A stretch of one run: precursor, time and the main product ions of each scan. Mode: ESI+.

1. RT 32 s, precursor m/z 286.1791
86.0895 5
116.0667 100
117.0695 8
143.1154 54
144.1190 4
171.1114 25
172.1143 3
185.1648 5

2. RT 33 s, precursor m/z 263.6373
84.0382 100
86.0907 41
102.0503 13
110.0669 94
141.0633 12
143.1163 8
157.1319 9
169.0599 8
199.1147 12
210.1080 9
227.1154 65
228.1199 9
244.1678 9
251.1520 7

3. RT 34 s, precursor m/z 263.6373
84.0383 100
86.0905 44
102.0502 12
110.0668 100
141.0635 8
157.1332 20
198.1315 8
199.1143 11
209.1048 10
210.1064 7
227.1154 59
228.1185 9
244.1401 11
244.1658 13

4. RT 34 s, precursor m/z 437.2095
136.0729 26
203.1030 100
204.1066 8
207.1134 16
235.1079 5

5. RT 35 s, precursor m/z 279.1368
91.0484 13
114.0502 4
116.0666 74
117.0696 5
119.0455 12
136.0727 100
137.0766 9
147.0414 3
262.1111 3
279.1363 27

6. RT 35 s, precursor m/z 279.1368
91.0485 14
114.0506 4
116.0667 73
117.0696 4
119.0452 14
136.0728 100
137.0760 8
279.1367 25

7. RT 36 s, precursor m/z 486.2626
86.0899 16
131.1143 8
225.1244 5
242.1514 23
245.1145 100
246.1179 10

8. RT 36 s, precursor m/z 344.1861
118.0825 3
183.1122 6
199.1077 65
200.1109 5
227.1039 99
228.1069 10
229.1193 37
230.1218 4
245.1150 4
247.1304 23
326.1753 7
344.1859 100

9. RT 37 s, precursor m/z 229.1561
86.0902 15
116.0664 17
117.0691 1
132.0979 1
183.1487 2
229.1561 100

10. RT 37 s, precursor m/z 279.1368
86.0908 3
91.0485 13
116.0665 82
119.0454 12
136.0728 100
137.0755 12
262.1095 3
279.1362 28

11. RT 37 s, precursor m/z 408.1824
119.0458 5
136.0728 25
148.0582 4
233.1304 11
245.1151 100
246.1182 10
261.1271 13
408.1822 36

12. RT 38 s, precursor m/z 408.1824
119.0446 4
136.0729 25
148.0580 3
233.1296 12
245.1148 100
246.1189 9
261.1252 11
408.1816 37

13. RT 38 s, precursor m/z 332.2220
86.0900 100
87.0944 5
120.0639 3
185.1643 96
186.1679 8
199.1807 8
213.1602 51
214.1640 8
219.1349 24
227.1751 3
314.2099 6

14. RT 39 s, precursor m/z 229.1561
86.0903 49
87.0936 2
116.0670 59
117.0713 4
129.0973 3
147.1100 3
183.1114 2
183.1481 2
211.1066 3
229.1561 100

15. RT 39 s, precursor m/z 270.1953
86.0891 3
98.0551 8
110.0539 1
113.1043 2
138.1247 4
141.0995 4
166.1217 3
183.1490 24
184.1518 3
211.1450 40
212.1479 5
253.1676 5
270.1951 100

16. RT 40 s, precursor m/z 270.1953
86.0895 4
98.0549 13
110.0576 2
113.1019 2
138.1246 5
141.1008 7
166.1224 3
183.1488 32
184.1543 2
210.1599 2
211.1449 53
212.1479 5
253.1682 7
270.1951 100

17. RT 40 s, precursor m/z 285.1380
82.0459 4
83.0536 4
110.0670 38
116.0663 16
120.0770 14
129.0988 3
138.0627 2
143.1154 9
166.0602 5
171.1123 6
212.1183 11
257.1423 10
268.1127 3
285.1375 100

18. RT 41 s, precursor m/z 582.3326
84.0378 4
84.0743 18
129.0632 6
129.0991 53
130.1018 3
180.0776 3
195.0758 3
202.0828 2
215.1404 18
216.1425 2
240.1355 9
343.2358 2
368.1974 5
582.3325 100

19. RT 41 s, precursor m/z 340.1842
84.0380 12
86.0904 21
110.0668 83
130.0464 14
147.0740 40
155.0908 27
227.1041 46
244.1310 100
245.1334 11
249.1002 14
266.1275 51
288.1116 12
305.1389 15
323.1507 59

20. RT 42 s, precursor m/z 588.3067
115.0458 11
157.0593 18
174.0858 13
185.0556 12
187.1078 100
202.0824 54
268.0952 11
285.1219 61
303.1329 66
374.2076 14
384.1927 87
385.1932 17
402.2031 79
403.2030 15

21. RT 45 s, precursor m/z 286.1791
86.0928 5
116.0668 24
127.0831 97
128.0680 5
128.0858 7
143.1167 11
155.0798 100
156.0809 11
171.1100 3
229.1566 52
230.1580 7
268.1690 4
269.1528 8
286.1785 32

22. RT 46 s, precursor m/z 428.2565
86.0904 6
130.0468 8
147.0739 15
157.1322 5
227.1033 3
244.1309 100
245.1350 10

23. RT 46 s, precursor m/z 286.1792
86.0875 4
116.0673 30
127.0831 100
128.0877 8
143.1157 8
155.0803 98
156.0819 9
171.1114 7
229.1557 60
230.1600 8
240.1710 4
268.1701 3
269.1544 8
286.1798 30

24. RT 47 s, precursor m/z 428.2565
86.0901 6
130.0467 8
147.0744 14
157.1326 6
227.1037 3
244.1309 100
245.1344 11

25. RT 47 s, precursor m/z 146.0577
91.0482 10
117.0540 5
118.0613 74
119.0635 4
146.0580 100

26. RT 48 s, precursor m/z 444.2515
86.0901 6
130.0466 5
147.0740 12
169.1320 4
173.1271 9
227.1020 6
230.1149 8
244.1313 100
245.1344 10

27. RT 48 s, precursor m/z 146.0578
91.0474 12
117.0530 12
118.0611 91
119.0635 9
146.0576 100

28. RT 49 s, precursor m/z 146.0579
91.0480 12
117.0529 10
118.0609 96
119.0637 5
146.0580 100

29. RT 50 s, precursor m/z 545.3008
119.0780 23
195.0756 5
215.1400 100
216.1440 10
230.1144 49
231.1174 5
298.1795 10
316.1906 46
317.1932 7
331.1653 59
332.1667 8
527.2895 22
528.2913 6
545.3013 11

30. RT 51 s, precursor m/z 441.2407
84.0382 6
116.0667 14
130.0457 12
147.0741 16
169.1328 34
173.1284 12
197.1283 19
213.1254 6
227.1038 40
230.1142 16
244.1312 100
245.1142 14
326.1756 44
441.2417 34

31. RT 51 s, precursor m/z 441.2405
86.0899 15
116.0663 23
130.0464 12
147.0747 19
169.1319 49
173.1281 11
197.1281 33
227.1046 62
230.1132 20
244.1307 100
245.1158 20
326.1748 76
327.1772 10
441.2402 49

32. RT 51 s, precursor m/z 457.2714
84.0381 9
86.0907 18
116.0668 40
118.0821 9
183.1131 24
211.1091 6
229.1196 68
229.1562 100
230.1236 9
230.1580 11
231.1674 3
244.1309 31
245.1324 4

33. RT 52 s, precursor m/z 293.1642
83.0533 16
86.0900 27
95.0564 19
130.0635 22
132.0604 13
137.1035 14
139.1204 23
219.1607 100
220.1638 15
221.1781 16
247.1099 27
247.1573 63
265.1669 20
293.1642 83

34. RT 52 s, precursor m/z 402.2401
86.0901 43
87.0493 7
129.0987 24
133.0573 100
157.0959 11
171.1115 50
225.1611 17
232.1308 65
242.1898 14
270.1829 51
289.1524 39
385.2138 18
400.2421 9
402.2398 51

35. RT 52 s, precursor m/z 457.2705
84.0377 10
86.0900 24
116.0665 45
117.0705 3
118.0818 11
183.1126 22
211.1084 13
228.1343 5
229.1200 71
229.1560 100
230.1212 9
230.1580 8
244.1317 21

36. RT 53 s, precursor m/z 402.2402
86.0906 41
129.0991 19
133.0578 100
157.0950 11
171.1119 58
215.1040 8
225.1616 15
232.1309 78
242.1886 11
270.1836 64
271.1851 8
289.1535 45
385.2145 14
402.2402 56

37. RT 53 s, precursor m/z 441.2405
86.0909 12
116.0669 18
147.0744 11
169.1324 66
197.1288 39
227.1039 76
228.1071 10
229.1161 9
230.1142 24
244.1306 37
245.1159 29
326.1751 100
327.1833 10
441.2397 71

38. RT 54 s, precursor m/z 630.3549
86.0907 7
129.0991 7
133.0576 20
157.0960 4
171.1118 11
232.1292 7
270.1851 10
402.2398 100
403.2432 18

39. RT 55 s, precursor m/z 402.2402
86.0903 42
129.0990 17
133.0577 100
157.0952 11
171.1118 57
215.1019 8
225.1607 15
232.1303 70
242.1878 12
270.1835 62
271.1867 8
289.1529 39
385.2129 15
402.2393 58

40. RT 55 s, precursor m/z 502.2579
86.0897 6
129.0993 6
171.0753 5
187.1072 100
188.1110 7
217.0822 5
226.1203 5
244.1310 9
286.1816 5
298.1435 10
301.1526 8
331.1638 16
344.1861 17
500.2780 16

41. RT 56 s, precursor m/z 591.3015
110.0666 20
129.0981 6
178.1335 14
185.0918 5
223.1567 16
244.1306 7
251.1517 12
332.1490 31
333.1524 6
361.2033 6
474.2578 7
517.7753 6
582.2937 5
591.3022 100

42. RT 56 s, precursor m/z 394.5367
84.0380 44
84.0748 23
102.0502 39
110.0669 100
129.0987 19
130.0464 36
148.0584 46
178.1329 34
223.1563 45
251.1516 18
309.1823 22
357.2054 26
375.2181 17
376.1940 38

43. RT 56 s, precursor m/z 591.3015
110.0667 18
129.0990 6
178.1336 15
223.1567 20
235.0946 4
244.1311 6
251.1521 10
332.1493 32
333.1523 6
361.2026 4
474.2570 7
517.7750 6
582.2960 5
591.3004 100

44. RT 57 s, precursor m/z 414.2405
86.0902 4
130.0466 5
143.1155 6
147.0742 12
227.1040 3
244.1313 100
245.1340 14

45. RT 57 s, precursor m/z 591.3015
110.0669 23
129.0987 5
178.1327 14
223.1568 20
235.0941 4
240.1361 6
244.1311 9
251.1524 13
332.1495 34
333.1536 5
361.2018 4
474.2582 8
517.7750 6
591.3008 100

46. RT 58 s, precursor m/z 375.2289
86.0902 60
116.0666 29
129.0992 23
136.0728 30
157.0955 19
171.1119 32
205.1183 35
225.1615 12
233.1297 100
261.1252 56
262.1394 20
270.1828 28
279.1364 21
375.2287 12

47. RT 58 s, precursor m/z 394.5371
84.0381 55
84.0748 27
102.0499 55
110.0670 100
129.0997 26
130.0465 72
148.0588 80
178.1324 44
223.1561 58
234.1264 29
251.1531 29
309.1841 45
357.2046 38
376.1958 46

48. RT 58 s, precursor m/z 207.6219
84.0383 80
86.0900 36
102.0511 10
115.0822 14
116.0693 6
130.0465 100
131.0499 5
143.1162 47
146.0577 6
147.0619 15
171.0606 6
171.1112 13
189.0731 25
190.0748 6

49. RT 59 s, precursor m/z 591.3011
84.0742 6
110.0672 23
178.1334 16
185.0922 8
223.1562 15
235.0957 5
244.1307 22
251.1541 15
332.1494 41
424.7209 6
474.2560 6
517.7753 7
582.2931 5
591.3020 100

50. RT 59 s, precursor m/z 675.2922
148.0582 3
157.0954 8
181.0605 5
185.0913 8
199.0711 8
217.0832 10
227.0674 6
235.0939 12
245.0789 11
332.1494 100
333.1521 14
344.1496 5
431.2200 4
675.2921 15

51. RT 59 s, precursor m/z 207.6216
84.0378 76
86.0902 54
115.0819 22
116.0541 7
118.0632 11
130.0469 100
131.0497 8
131.0654 13
143.1146 56
147.0623 21
148.0595 8
171.1124 18
189.0751 45
201.0974 8

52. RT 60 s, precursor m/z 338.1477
84.0377 97
102.0493 95
116.0658 23
130.0459 86
148.0568 100
157.0934 32
181.0603 23
185.0904 32
199.0684 38
207.1061 20
217.0817 39
227.0655 27
245.0772 84
298.1393 24

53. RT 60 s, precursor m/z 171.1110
75.0475 2
84.0372 2
86.0899 19
87.0500 7
87.0931 2
97.0593 3
98.0904 3
114.0863 12
115.0448 4
115.0892 2
126.0881 19
142.1052 3
143.1143 8
171.1115 100

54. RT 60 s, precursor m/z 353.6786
82.0594 15
84.0746 20
86.0904 40
104.0473 34
127.0823 100
128.0858 14
129.0981 28
130.0820 18
147.1088 29
175.0877 77
199.0720 12
201.1231 12
203.0837 16
260.1991 64

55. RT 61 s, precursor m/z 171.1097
75.0460 3
82.0579 1
86.0878 11
87.0495 3
97.0581 5
98.0873 2
114.0347 1
114.0863 10
115.0486 2
126.0867 14
142.0995 4
143.1165 3
144.1136 2
171.1096 100

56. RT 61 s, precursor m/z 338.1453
84.0372 73
86.0888 22
102.0485 77
130.0450 98
136.0718 24
148.0569 100
157.0941 22
169.0933 59
171.1088 25
193.0948 23
199.0715 36
217.0807 21
245.0744 86
298.1404 30

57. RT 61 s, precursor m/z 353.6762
84.0374 11
84.0736 35
86.0896 46
104.0471 35
127.0817 100
129.0983 17
130.0813 31
147.1084 36
155.0792 11
175.0872 100
201.1231 11
203.0795 15
245.0814 21
260.1958 48

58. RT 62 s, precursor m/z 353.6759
84.0366 26
84.0737 30
86.0889 25
102.0491 15
104.0462 20
127.0816 100
129.0960 29
130.0812 14
147.1087 33
166.0814 15
175.0865 66
203.0853 16
217.0866 12
260.1941 42

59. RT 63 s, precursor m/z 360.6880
84.0376 8
84.0734 37
86.0898 67
110.0657 64
116.0650 100
129.0986 37
156.0739 12
176.1156 22
199.1783 31
227.1745 18
247.1282 18
289.1574 34
303.1546 11
360.6873 70

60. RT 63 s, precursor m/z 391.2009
86.0889 19
120.0755 29
130.0454 23
147.0716 26
217.1308 23
230.1363 29
234.1223 29
244.1279 100
245.1282 31
249.1713 20
277.1656 13
355.1866 31
373.1957 13
391.2016 57

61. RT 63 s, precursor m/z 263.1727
84.0373 9
84.0730 15
86.0890 100
91.0464 12
110.0660 18
147.1093 14
157.1295 69
158.1345 10
171.1118 16
175.0838 10
203.0806 17
244.1637 60
245.0924 29
246.0902 9

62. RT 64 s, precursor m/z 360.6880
84.0373 10
84.0735 16
86.0892 100
110.0654 51
116.0649 70
129.0965 27
176.1138 6
181.0575 5
199.1779 48
227.1739 30
247.1271 35
289.1582 26
303.1569 9
360.6875 61

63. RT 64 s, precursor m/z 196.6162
84.0385 15
110.0666 84
112.1058 82
116.0653 100
117.0691 10
120.0764 13
125.0839 13
129.0594 12
129.0975 9
136.0818 36
139.0822 21
153.1360 10
154.0695 17
164.0824 15

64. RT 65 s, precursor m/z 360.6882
84.0366 15
84.0731 30
86.0891 81
110.0651 100
116.0651 74
129.0974 54
156.0741 13
176.1172 14
199.1785 52
226.1165 13
227.1743 20
247.1273 23
289.1605 37
360.6865 89

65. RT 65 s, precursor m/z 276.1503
83.0538 8
84.0742 7
86.0893 47
110.0657 100
116.0655 98
129.0960 9
136.0727 7
141.0634 6
155.0892 31
176.0785 6
221.1015 8
248.1092 5
249.0883 6
266.1242 30

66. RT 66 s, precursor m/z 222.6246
84.0363 62
86.0892 37
115.0817 34
120.0749 11
128.1022 9
130.0453 85
134.0903 8
136.0907 21
173.1257 100
181.0925 7
182.0995 8
184.1028 8
197.1271 24
201.1228 23

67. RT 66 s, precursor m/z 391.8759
84.0365 27
84.0731 100
86.0894 76
102.0480 22
110.0647 21
120.0749 59
129.0969 51
130.0457 30
147.0714 26
217.1187 59
219.1491 21
244.1272 96
245.1281 21
355.1847 25

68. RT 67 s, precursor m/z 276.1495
83.0522 7
84.0371 8
84.0740 6
86.0893 40
110.0650 83
111.0681 6
116.0648 100
117.0673 6
120.0761 14
129.0952 5
136.0726 8
155.0883 18
249.0961 8
266.1227 29

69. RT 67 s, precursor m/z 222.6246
84.0365 100
84.0733 26
86.0910 32
87.0941 11
101.0617 9
115.0813 25
128.1025 13
130.0455 90
136.0880 15
173.1205 45
184.0902 8
191.1127 10
197.1281 11
201.1199 13

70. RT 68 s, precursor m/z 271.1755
86.0892 100
87.0930 7
116.0644 4
127.0817 18
143.1134 10
155.0773 13
169.1308 7
171.1093 9
175.1159 19
186.1208 48
242.1940 3

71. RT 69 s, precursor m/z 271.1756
86.0892 100
87.0939 5
116.0636 3
127.0813 13
143.1140 8
155.0777 7
169.1287 5
171.1082 8
175.1161 14
186.1209 43

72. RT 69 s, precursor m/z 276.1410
84.0366 22
86.0894 10
110.0651 22
116.0649 23
120.0754 100
121.0781 10
155.0882 7
186.0887 10
231.1110 62
232.1150 9
259.1062 86
260.1095 15
266.1230 6

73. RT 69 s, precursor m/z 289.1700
84.0377 29
84.0730 87
86.0897 15
106.0450 27
110.0655 28
120.0743 21
129.0969 45
136.0711 46
137.0728 14
142.1183 100
143.1214 13
181.1312 16
200.1373 14
245.1246 15

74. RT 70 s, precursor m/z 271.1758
84.0363 14
86.0895 100
87.0931 12
110.0641 9
120.0745 8
127.0815 11
130.0525 8
143.1125 10
155.0800 8
169.1304 11
171.1124 6
175.1145 34
186.1218 30
215.1320 6

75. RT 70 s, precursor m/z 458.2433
84.0733 46
86.0886 70
116.0639 14
129.0969 50
183.1449 12
197.1619 13
203.1001 100
229.1527 20
242.1501 8
245.1118 30
341.2527 43
356.1903 10
456.3182 54
458.2487 11

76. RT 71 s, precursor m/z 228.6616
84.0734 63
86.0889 38
101.1001 14
110.0673 5
116.0650 100
117.0678 8
129.0976 60
130.0993 5
141.0974 9
157.1300 13
183.1471 15
197.1613 13
200.1734 8
211.1042 15

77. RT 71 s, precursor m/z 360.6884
84.0372 7
84.0736 16
86.0893 7
110.0656 51
116.0651 100
129.0976 30
176.1167 7
235.1183 6
251.1496 6
253.1298 6
289.1583 41
303.1554 13
312.1618 6
360.6884 89

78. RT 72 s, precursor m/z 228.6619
84.0734 72
86.0896 44
101.1001 13
110.0651 6
116.0651 100
117.0676 5
129.0978 87
130.1013 5
138.1233 5
141.0980 9
157.1302 14
183.1463 19
197.1645 17
211.1074 15

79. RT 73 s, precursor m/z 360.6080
84.0185 14
84.0551 31
86.0703 10
110.0411 80
116.0397 100
117.0420 6
129.0686 48
156.0381 7
166.0224 7
176.0763 13
226.0685 11
251.0941 7
289.0942 40
303.0886 13

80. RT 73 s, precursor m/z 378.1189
91.0271 3
116.0396 85
117.0422 3
119.0187 7
136.0410 100
137.0435 8
235.0902 75
236.0944 8
263.0796 31
264.0840 4

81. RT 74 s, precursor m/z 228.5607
84.0362 73
86.0511 39
101.0568 9
116.0140 100
117.0174 9
129.0402 61
130.0415 5
138.0635 7
183.0656 17
197.0758 19
200.0862 5
210.0655 4
211.0484 6

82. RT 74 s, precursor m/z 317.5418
84.0002 15
84.0362 28
91.0072 17
102.0032 9
118.9912 17
129.0407 64
129.9878 14
136.0107 100
146.9744 9
147.0079 17
227.0022 24
244.0196 50
286.0389 14
292.0349 18

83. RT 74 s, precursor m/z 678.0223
147.0082 8
188.9907 9
189.9751 30
192.9847 7
216.9753 12
234.9775 73
235.9807 9
244.0197 24
293.9894 10
303.9702 53
321.9716 30
417.0032 8
435.0074 20
678.0221 100

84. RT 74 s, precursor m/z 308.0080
84.0002 30
84.0365 66
86.0515 25
104.0006 39
116.0146 20
129.0400 100
149.9881 18
181.0131 22
187.9854 32
205.0057 45
222.0255 29
240.0260 39
275.0163 24
284.0164 52

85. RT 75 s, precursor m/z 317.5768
84.0092 15
84.0456 17
91.0170 11
102.0154 10
119.0044 13
129.0546 52
130.0020 16
136.0262 100
147.0238 18
227.0265 27
244.0476 62
256.0802 12
286.0708 12
292.0690 22

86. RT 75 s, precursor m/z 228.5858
84.0455 81
85.0496 7
86.0608 44
101.0665 9
116.0266 100
117.0301 5
129.0546 61
130.0567 5
138.0783 9
183.0856 19
197.0973 18
200.1075 8
210.0886 5
211.0748 6

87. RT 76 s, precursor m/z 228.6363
84.0638 74
85.0659 4
86.0802 32
101.0897 11
110.0545 4
116.0527 100
117.0548 7
129.0835 45
130.0844 5
138.1077 4
183.1263 16
197.1418 15
200.1507 5
211.1176 6

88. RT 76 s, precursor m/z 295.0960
84.0280 26
102.0363 4
103.0366 5
120.0623 100
121.0661 11
130.0313 12
131.0327 3
166.0647 65
167.0672 8
186.0662 10
232.0699 9
278.0692 7
295.0966 13

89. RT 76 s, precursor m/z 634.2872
84.0641 7
129.0832 32
130.0306 5
136.0564 11
147.0559 16
227.0758 4
244.1016 100
245.1039 10
256.1368 8
292.1329 7
343.1590 11
391.1910 16
392.1943 3
634.2872 98

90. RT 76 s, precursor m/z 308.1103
84.0280 55
84.0634 68
86.0791 31
104.0344 46
120.0624 23
129.0828 100
150.0383 34
188.0473 35
211.0917 25
222.0993 25
240.1076 61
244.1375 30
275.1057 31
284.1091 66

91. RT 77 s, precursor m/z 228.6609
84.0726 65
86.0889 33
101.1010 8
116.0649 100
117.0687 7
129.0973 44
130.1005 8
138.1221 10
183.1456 12
197.1683 19
200.1720 15
210.0758 10
210.1630 11
211.1471 8

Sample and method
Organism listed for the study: Homo sapiens
MS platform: maXis
Medium: tryptic soy broth
Extract: SPE, 100% methanol elution
Strain: Rhodococcus erythropolis SK121
Material: culture supernatant
Method: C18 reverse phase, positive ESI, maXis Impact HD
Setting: aerobic
Dataset: HMP cultures full set
